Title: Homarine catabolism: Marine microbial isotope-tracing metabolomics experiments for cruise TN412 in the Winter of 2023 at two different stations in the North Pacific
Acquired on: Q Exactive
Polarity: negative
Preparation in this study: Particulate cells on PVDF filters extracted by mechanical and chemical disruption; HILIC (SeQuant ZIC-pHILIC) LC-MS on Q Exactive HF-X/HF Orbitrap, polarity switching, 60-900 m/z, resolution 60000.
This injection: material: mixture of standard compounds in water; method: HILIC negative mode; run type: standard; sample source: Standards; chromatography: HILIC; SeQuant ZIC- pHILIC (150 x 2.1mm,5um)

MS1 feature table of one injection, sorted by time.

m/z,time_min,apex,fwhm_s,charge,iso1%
168.021,6.29,1.0e5,16,-,-
162.067,6.29,9.1e4,10,-,-
177.078,6.29,7.6e4,14,-,-
134.071,6.29,5.3e4,8,-,-
114.019,6.29,4.7e4,14,-,-
333.044,6.29,4.4e4,17,-,-
61.027,6.30,7.5e4,33,-,-
141.001,6.32,1.3e5,91,-,-
79.956,6.32,9.9e4,32,-,-
69.008,6.32,6.5e4,12,-,-
144.056,6.32,5.9e4,10,-,-
99.019,6.32,5.7e4,10,-,-
172.062,6.32,5.2e4,10,-,-
148.062,6.32,4.4e4,15,-,-
133.059,6.32,3.8e4,8,-,-
191.093,6.32,3.7e4,8,-,-
107.024,6.35,1.1e5,11,-,-
106.980,6.35,7.7e4,13,-,-
151.039,6.35,5.4e4,16,-,-
107.049,6.35,4.4e4,10,-,-
311.169,6.35,3.8e4,5,-,-
110.035,6.36,1.3e5,12,-,-
138.066,6.36,9.1e4,11,-,-
190.073,6.36,4.7e4,8,-,-
137.035,6.36,4.3e4,16,-,-
161.046,6.36,4.1e4,6,-,-
135.067,6.36,4.0e4,9,-,-
119.024,6.36,3.4e4,16,-,-
92.049,6.38,1.6e5,17,-,-
250.995,6.38,3.3e4,7,-,-
129.055,6.38,2.9e4,6,-,-
118.040,6.39,1.6e5,21,-,-
186.078,6.39,1.0e5,15,-,-
142.050,6.39,5.4e4,39,-,-
238.128,6.41,6.3e4,50,-,-
124.013,6.41,3.3e4,15,-,-
74.990,6.42,3.7e4,13,-,-
194.030,6.42,2.7e4,13,-,-
116.933,6.44,3.0e4,11,-,-
454.151,6.46,1.0e5,21,-,-
87.008,6.46,3.8e4,12,-,-
212.132,6.49,5.5e4,21,-,-
370.975,6.49,4.5e4,19,-,-
239.113,6.49,2.6e4,14,-,-
100.039,6.50,4.0e4,7,-,-
487.132,6.52,1.0e5,15,-,-
283.042,6.52,6.4e4,16,-,-
175.062,6.52,4.3e4,6,-,-
112.016,6.52,4.3e4,8,-,-
172.062,6.52,4.2e4,8,-,-
122.071,6.52,3.4e4,18,-,-
135.067,6.52,2.9e4,6,-,-
130.040,6.53,1.4e5,5,-,-
265.044,6.53,1.2e5,22,-,-
90.009,6.53,6.3e4,6,-,-
144.056,6.53,4.7e4,8,-,-
138.066,6.53,4.3e4,5,-,-
198.078,6.53,3.3e4,6,-,-
163.062,6.55,1.2e5,5,-,-
509.114,6.56,3.3e4,6,-,-
157.086,6.56,2.9e4,9,-,-
279.039,6.58,1.4e5,17,-,-
353.066,6.58,3.9e4,11,-,-
61.003,6.60,8.5e4,16,-,-
281.036,6.60,5.4e4,15,-,-
95.975,6.60,3.8e4,20,-,-
93.017,6.60,2.8e4,24,-,-
145.123,6.60,2.6e4,9,-,-
481.195,6.61,4.0e4,10,-,-
117.928,6.63,2.2e4,7,-,-
61.006,6.64,3.5e4,17,-,-
107.049,6.66,3.1e4,8,-,-
307.062,6.67,7.0e4,18,-,-
305.037,6.67,3.7e4,14,-,-
94.037,6.67,3.7e4,13,-,-
61.027,6.70,7.8e4,30,-,-
473.283,6.70,4.3e4,35,-,-
122.967,6.73,3.3e4,24,-,-
80.916,6.75,2.8e4,17,-,-
129.055,6.77,4.0e4,8,-,-
124.018,6.77,2.3e4,7,-,-
61.036,6.80,4.7e4,16,-,-
117.018,6.80,3.7e4,26,-,-
61.004,6.81,5.3e4,24,-,-
91.029,6.83,1.4e5,5,-,-
132.056,6.83,1.2e5,8,-,-
82.040,6.83,9.9e4,6,-,-
92.024,6.83,9.2e4,5,-,-
437.087,6.83,4.4e4,31,-,-
114.935,6.84,4.4e4,5,-,-
116.933,6.86,3.9e4,15,-,-
74.990,6.86,3.8e4,16,-,-
180.958,6.87,6.2e4,6,-,-
377.143,6.87,4.1e4,14,-,-
215.009,6.89,3.9e4,41,-,-
250.037,6.94,3.0e4,5,-,-
206.046,6.95,7.1e4,27,-,-
61.017,6.98,9.5e4,11,-,-
339.904,6.98,6.1e4,43,-,-
132.983,6.98,3.8e4,21,-,-
